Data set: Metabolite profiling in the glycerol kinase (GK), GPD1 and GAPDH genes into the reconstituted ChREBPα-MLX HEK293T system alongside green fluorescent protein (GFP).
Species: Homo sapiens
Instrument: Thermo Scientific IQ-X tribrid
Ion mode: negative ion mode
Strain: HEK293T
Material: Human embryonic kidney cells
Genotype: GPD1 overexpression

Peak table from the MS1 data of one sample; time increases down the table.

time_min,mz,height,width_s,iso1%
8.49,308.005,9.7e4,6,-
8.49,326.989,9.7e4,6,-
8.49,196.895,8.7e4,5,-
8.49,275.125,7.7e4,6,-
8.49,371.015,6.2e4,6,-
8.49,388.065,4.7e4,5,-
8.49,219.062,3.6e4,8,-
8.49,290.088,1.5e4,8,-
8.49,96.960,1.3e4,11,-
8.51,268.983,1.0e5,18,-
8.51,405.982,6.5e4,8,-
8.51,280.035,6.1e4,8,-
8.51,711.116,2.6e4,6,-
8.51,497.101,2.1e4,8,24
8.54,512.822,1.3e5,8,7
8.54,414.846,1.1e5,8,-
8.54,174.947,8.0e4,18,-
8.54,398.886,6.7e4,9,-
8.54,254.913,5.7e4,12,-
8.54,232.902,4.5e4,15,-
8.54,334.879,4.4e4,9,-
8.54,475.989,3.8e4,9,-
8.54,220.884,2.9e4,8,-
8.54,467.091,2.9e4,8,-
8.54,140.917,2.5e4,9,-
8.54,496.863,2.4e4,9,-
8.54,236.903,2.2e4,11,-
8.54,399.046,2.1e4,6,-
8.54,611.144,2.0e4,34,-
8.54,610.799,2.0e4,8,-
8.54,573.966,1.8e4,8,-
8.54,698.122,1.5e4,11,-
8.54,378.012,1.4e4,9,-
8.56,314.905,1.0e5,12,-
8.56,158.925,8.9e4,9,-
8.56,71.014,8.3e4,5,-
8.56,330.879,8.2e4,11,-
8.56,428.856,7.6e4,9,-
8.56,412.882,6.5e4,11,-
8.56,390.900,5.5e4,9,-
